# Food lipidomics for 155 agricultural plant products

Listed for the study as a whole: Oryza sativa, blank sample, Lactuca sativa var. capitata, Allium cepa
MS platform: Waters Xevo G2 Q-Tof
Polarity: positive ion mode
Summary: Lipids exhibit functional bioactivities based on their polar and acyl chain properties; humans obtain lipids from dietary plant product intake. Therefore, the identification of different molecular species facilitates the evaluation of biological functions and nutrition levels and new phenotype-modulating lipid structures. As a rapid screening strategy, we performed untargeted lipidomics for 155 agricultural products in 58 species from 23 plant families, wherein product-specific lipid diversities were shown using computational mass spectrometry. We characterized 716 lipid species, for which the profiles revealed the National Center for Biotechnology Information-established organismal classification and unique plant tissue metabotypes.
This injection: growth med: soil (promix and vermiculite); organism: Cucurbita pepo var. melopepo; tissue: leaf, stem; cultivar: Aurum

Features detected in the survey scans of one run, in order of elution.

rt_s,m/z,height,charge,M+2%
694,338.347,4.1e2,-,-
695,959.944,8.3e2,-,-
695,199.172,2.9e2,-,-
696,693.446,5.1e2,-,-
696,170.132,1.3e3,-,-
696,710.468,4.6e2,-,-
696,872.570,4.3e2,-,-
696,167.035,4.2e2,-,-
696,129.105,3.1e2,-,-
696,894.550,2.9e2,-,-
697,871.583,9.6e2,-,-
697,893.531,6.1e2,-,-
697,756.552,4.1e2,1,-
697,427.373,3.3e2,-,-
697,147.932,1.2e3,-,-
697,188.960,8.8e2,-,-
697,536.443,3.4e2,-,-
697,712.487,7.5e2,-,-
698,892.531,4.2e2,-,-
698,671.464,4.8e2,-,-
698,693.435,4.5e2,-,-
698,710.484,6.4e2,-,-
698,690.494,6.3e2,-,-
698,1203.895,4.9e2,1,-
698,987.945,3.9e2,-,-
699,279.161,4.7e2,-,-
699,893.552,4.3e2,-,-
699,712.505,3.2e2,-,-
699,895.562,3.2e2,-,-
699,871.564,9.1e2,-,-
699,689.486,5.9e2,-,-
699,207.163,4.0e2,-,-
699,427.378,4.0e2,-,-
699,170.129,1.3e3,-,-
699,715.433,4.6e2,-,-
700,710.476,7.9e2,-,-
700,1201.875,3.0e2,1,-
700,1026.966,5.4e2,-,-
700,1203.850,5.1e2,-,-
700,1112.833,6.5e2,-,-
700,1045.022,3.2e2,-,-
701,188.954,8.7e2,-,-
701,1115.036,7.9e2,1,12
701,1036.984,4.1e2,-,-
701,693.454,5.6e2,-,-
701,1155.051,5.2e2,1,-
702,392.293,3.9e2,-,-
702,986.962,1.2e3,-,-
702,1112.844,9.2e2,-,-
702,712.488,7.5e2,-,-
702,690.484,5.7e2,-,-
702,1050.943,4.0e2,-,-
702,690.519,3.2e2,-,-
703,715.429,3.5e2,-,-
703,695.466,4.3e2,-,-
703,749.694,3.6e2,-,-
704,1111.837,1.2e3,-,-
704,1050.990,8.1e2,-,-
704,1115.009,7.9e2,-,-
704,279.162,5.4e2,-,-
704,1065.970,4.8e2,-,-
704,691.504,3.6e2,-,-
704,427.372,3.2e2,-,-
704,714.500,4.9e2,-,-
704,1066.993,3.9e2,-,-
705,985.960,9.3e2,-,-
705,149.020,5.7e2,-,-
705,1043.891,5.2e2,1,-
706,688.495,1.5e3,1,-
706,118.086,5.3e2,-,-
706,1028.939,4.4e2,-,-
706,536.429,3.6e2,-,-
706,188.958,8.9e2,-,-
706,711.503,3.7e2,-,-
706,693.442,1.2e3,-,-
706,1064.990,1.0e3,1,-
706,1050.976,8.0e2,-,-
706,1028.926,4.1e2,-,-
706,690.510,6.0e2,-,-
706,1114.885,5.1e2,-,-
707,279.157,3.5e2,-,-
707,207.163,3.3e2,-,-
707,872.592,3.0e2,-,-
707,1049.982,1.5e3,-,-
707,1027.909,4.1e2,-,-
707,973.962,3.0e2,-,-
707,1112.818,4.4e2,-,-
707,893.516,3.7e2,-,-
707,573.499,3.3e2,-,-
708,893.539,7.5e2,-,-
708,714.510,4.4e2,-,-
708,872.553,6.4e2,-,-
708,1063.971,1.2e3,-,-
708,671.462,4.0e2,-,-
708,972.946,3.9e2,-,-
708,536.442,3.3e2,-,-
709,688.487,1.1e3,1,-
709,756.547,3.6e2,-,-
709,188.961,8.4e2,-,-
709,1065.010,5.4e2,-,-
709,695.466,3.6e2,1,-
710,129.104,6.2e2,-,-
710,139.044,5.1e2,-,-
710,573.479,3.8e2,-,-
710,756.564,3.7e2,-,-
710,392.291,4.7e2,-,-
710,694.459,2.8e2,-,-
710,1048.947,5.4e2,-,-
711,1048.976,8.7e2,-,-
711,715.431,3.3e2,-,-
711,171.148,3.2e2,-,-
711,149.024,1.1e3,-,-
711,147.929,1.1e3,-,-
711,921.920,5.1e2,-,-
711,712.467,2.8e2,-,-
712,710.463,5.3e2,-,-
712,167.029,4.2e2,-,-
712,695.450,3.4e2,-,-
712,207.154,3.2e2,-,-
712,693.448,3.0e2,-,-
712,130.049,3.7e2,-,-
712,171.141,5.7e2,-,-
712,895.547,3.9e2,-,-
713,188.957,9.6e2,-,-
713,972.940,5.3e2,1,-
713,695.462,3.5e2,-,-
713,338.349,2.8e2,-,-
713,714.511,6.3e2,-,-
713,872.579,4.4e2,-,-
713,409.394,3.8e2,-,-
714,893.542,6.9e2,-,-
714,689.477,6.1e2,-,-
714,129.102,5.2e2,-,-
714,712.498,5.0e2,-,-
714,690.514,4.9e2,-,-
714,393.284,4.4e2,-,-
714,693.438,3.2e2,-,-
714,921.898,3.8e2,-,-
714,209.087,3.3e2,-,-
714,712.487,6.6e2,-,-
714,536.432,5.8e2,-,-
714,241.204,4.5e2,-,-
714,922.917,3.9e2,-,-
714,167.035,6.0e2,-,-
714,171.152,3.6e2,-,-
715,125.105,3.2e2,-,-
715,757.549,3.0e2,-,-
715,778.556,3.3e2,-,-
715,716.525,3.2e2,-,-
715,241.198,7.2e2,-,-
715,573.495,3.4e2,-,-
715,427.381,2.9e2,-,-
715,873.567,2.8e2,-,-
715,714.496,2.8e2,-,-
716,872.600,4.3e2,-,-
716,690.503,5.9e2,-,-
717,694.440,3.0e2,-,-
717,710.479,5.5e2,-,-
717,1062.996,4.2e2,1,-
717,573.482,3.1e2,-,-
718,826.836,3.2e2,-,-
718,688.490,1.1e3,-,-
718,710.466,6.6e2,-,-
718,338.343,3.4e2,-,-
718,871.574,7.0e2,-,-
718,671.459,3.4e2,-,-
718,893.518,3.3e2,-,-
718,129.108,3.2e2,-,-
718,149.932,1.2e3,-,-
718,392.285,5.4e2,-,-
718,693.439,3.9e2,-,-
718,1024.966,3.2e2,1,-
719,693.451,6.8e2,-,-
719,279.162,4.6e2,-,-
719,190.959,9.2e2,-,-
719,688.472,8.9e2,-,-
719,871.565,6.5e2,-,-
719,873.576,4.1e2,-,-
719,689.496,7.4e2,1,-
719,1063.987,3.6e2,1,-
720,756.534,3.0e2,-,-
720,279.152,4.2e2,-,-
720,573.504,3.4e2,-,-
720,714.514,4.6e2,-,-
720,711.482,3.9e2,-,-
721,409.386,8.1e2,-,-
721,872.587,4.5e2,-,-
721,778.542,3.1e2,-,-
721,715.424,2.8e2,-,-
721,690.508,7.0e2,-,-
721,688.510,4.3e2,-,-
721,129.102,4.1e2,-,-
721,711.473,3.0e2,-,-
722,536.445,3.8e2,-,-
722,1052.973,4.9e2,-,-
722,695.480,3.7e2,-,-
722,826.843,3.6e2,-,-
722,241.203,5.4e2,-,-
722,171.149,3.4e2,-,-
722,342.266,3.1e2,-,-
722,713.489,2.9e2,-,-
722,170.130,1.1e3,-,-
722,756.556,4.2e2,-,-
722,1063.991,3.5e2,1,-
723,893.531,3.6e2,-,-
723,872.574,3.0e2,-,-
723,190.955,7.7e2,-,-
723,960.959,4.6e2,-,-
723,1036.973,3.9e2,-,-
723,536.437,3.3e2,-,-
724,392.286,5.2e2,-,-
724,573.495,3.8e2,-,-
724,714.515,3.4e2,-,-
724,338.342,3.9e2,-,-
724,207.159,3.3e2,-,-
724,125.110,3.2e2,-,-
724,1053.004,1.5e3,-,-
724,712.491,4.5e2,-,-
724,671.466,4.1e2,-,-
724,713.500,3.5e2,-,-
725,715.424,4.4e2,-,-
725,409.385,7.1e2,-,-
725,1088.997,3.5e2,-,-
725,279.163,4.9e2,-,-
725,872.594,3.3e2,-,-
725,1139.861,3.0e2,-,-
725,691.508,3.0e2,-,-
726,710.480,6.2e2,-,-
726,756.535,3.8e2,-,-
726,167.041,3.3e2,-,-
726,800.824,2.9e2,-,-
726,1092.013,1.0e3,1,-
726,871.552,6.6e2,-,-
726,279.152,4.4e2,-,-
726,139.129,2.9e2,-,-
727,715.445,2.8e2,-,-
727,279.156,5.4e2,-,-
727,338.335,3.8e2,-,-
727,1094.043,4.6e2,1,-
727,872.564,4.3e2,-,-
727,964.905,4.1e2,-,-
727,894.537,4.1e2,-,-
727,241.203,3.7e2,-,-
727,410.378,3.6e2,-,-
727,427.378,3.3e2,-,-
728,279.163,5.6e2,-,-
728,392.286,5.6e2,-,-
728,1115.022,5.0e2,-,-
728,1036.978,3.6e2,-,-
728,1049.799,3.6e2,-,-
728,688.488,1.3e3,-,-
728,188.959,1.0e3,-,-
728,149.024,8.4e2,-,-
728,965.901,5.6e2,1,-
729,690.490,4.9e2,-,-
729,1142.863,3.1e2,-,-
729,687.678,7.3e2,-,-
729,987.957,5.8e2,-,-
729,1051.822,5.5e2,1,-
729,1116.030,5.4e2,-,-
729,1055.942,3.8e2,-,-
729,1002.974,9.9e2,-,-
729,147.937,4.5e2,-,-
729,756.550,3.8e2,-,-
730,690.500,5.4e2,-,-
730,714.515,5.3e2,-,-
730,199.174,3.2e2,-,-
731,1001.969,1.6e3,-,-
731,199.167,4.4e2,-,-
731,1011.946,4.1e2,-,-
731,986.971,1.2e3,-,-
731,688.517,6.4e2,-,-
731,689.493,5.4e2,-,-
731,167.036,3.2e2,-,-
732,988.969,8.5e2,1,-
732,893.532,8.0e2,-,-
732,710.474,6.9e2,-,-
732,1051.834,5.0e2,-,-
732,988.946,4.4e2,-,-
732,1012.962,3.7e2,-,-
732,871.570,7.7e2,-,-
732,118.089,3.9e2,-,-
732,757.571,3.1e2,-,-
732,147.933,1.4e3,-,-
732,149.933,1.1e3,-,-
733,710.482,6.7e2,-,-
733,1003.007,2.8e2,-,-
733,1053.014,4.4e2,-,-
733,893.542,3.4e2,-,-
733,1051.965,5.8e2,1,-
733,756.568,3.6e2,-,-
733,279.158,3.4e2,-,-
733,129.103,5.0e2,-,-
733,338.341,3.4e2,-,-
734,987.958,1.2e3,-,-
734,963.951,4.4e2,-,-
734,170.127,1.2e3,-,-
734,690.502,6.7e2,-,-
734,1049.785,4.9e2,-,-
734,1091.996,4.2e2,-,-
734,1010.943,3.8e2,-,-
734,966.895,3.7e2,-,-
734,688.679,3.6e2,-,-
734,1003.971,3.2e2,-,-
734,688.488,1.2e3,-,-
734,970.927,7.3e2,1,-
734,409.389,3.8e2,-,-
734,711.467,3.3e2,-,-
735,873.585,3.4e2,-,-
735,1012.962,4.7e2,-,-
735,413.261,3.9e2,-,-
735,1050.829,2.8e2,-,-
735,573.490,5.1e2,-,-
735,536.426,4.3e2,-,-
735,171.149,4.5e2,-,-
735,988.985,4.3e2,-,-
735,1011.952,3.3e2,-,-
736,988.952,7.1e2,-,-
736,167.033,3.7e2,-,-
736,971.958,3.2e2,1,-
736,715.420,3.1e2,-,-
736,671.470,2.9e2,-,-
736,1001.955,6.0e2,1,-
736,199.173,4.1e2,-,-
736,987.970,8.7e2,-,-
736,1051.006,5.7e2,-,-
737,111.086,8.0e2,-,-
737,690.495,4.9e2,-,-
737,716.532,3.0e2,-,-
737,715.437,2.8e2,-,-
737,574.485,3.9e2,-,-
737,693.426,3.5e2,-,-
737,713.499,3.1e2,-,-
737,1003.001,3.0e2,-,-
738,893.533,3.4e2,-,-
738,171.153,3.3e2,-,-
738,894.543,3.3e2,-,-
738,536.436,3.8e2,-,-
739,147.929,1.2e3,-,-
739,573.482,4.4e2,-,-
739,962.960,4.0e2,-,-
739,129.099,4.2e2,-,-
739,695.466,3.9e2,-,-
739,712.508,3.9e2,-,-
740,413.265,3.7e2,-,-
740,427.384,3.7e2,-,-
740,167.036,4.2e2,-,-
740,338.345,3.0e2,-,-
740,987.958,3.0e2,-,-
740,392.280,3.9e2,-,-
740,671.448,3.6e2,-,-
741,190.960,1.0e3,-,-
741,149.025,9.0e2,-,-
741,689.489,7.5e2,-,-
741,893.558,4.6e2,-,-
741,961.932,3.0e2,-,-
741,690.500,6.4e2,-,-
741,712.494,4.3e2,-,-
741,962.939,3.5e2,-,-
742,711.482,3.1e2,-,-
742,279.163,4.5e2,-,-
742,756.560,4.1e2,-,-
742,139.124,4.1e2,-,-
742,371.303,3.1e2,-,-
742,149.933,1.4e3,-,-
742,536.440,6.1e2,-,-
742,392.294,5.8e2,-,-
742,171.132,3.9e2,-,-
742,188.965,9.1e2,-,-
742,129.104,6.6e2,-,-
742,190.952,5.5e2,-,-
742,131.109,3.4e2,-,-
742,694.442,3.2e2,-,-
743,893.533,4.3e2,-,-
743,170.129,1.2e3,-,-
743,688.483,1.1e3,-,-
743,279.158,6.2e2,-,-
743,872.590,5.3e2,-,-
743,695.465,3.9e2,-,-
743,716.517,2.9e2,-,-
744,871.589,4.6e2,-,-
744,690.498,8.8e2,-,-
744,710.481,6.9e2,-,-
744,693.446,4.2e2,-,-
744,756.551,3.5e2,-,-
744,1092.009,4.1e2,-,-
744,207.156,3.1e2,-,-
745,392.281,4.0e2,-,-
745,1053.024,3.7e2,-,-
745,1051.996,1.5e3,-,-
745,871.554,5.9e2,-,-
745,171.149,4.3e2,-,-
745,671.451,3.4e2,-,-
746,1093.006,3.5e2,-,-
746,573.487,3.9e2,-,-
746,118.087,3.3e2,-,-
746,139.045,2.9e2,-,-
746,712.481,5.4e2,-,-
746,199.176,3.6e2,-,-
747,147.934,1.1e3,-,-
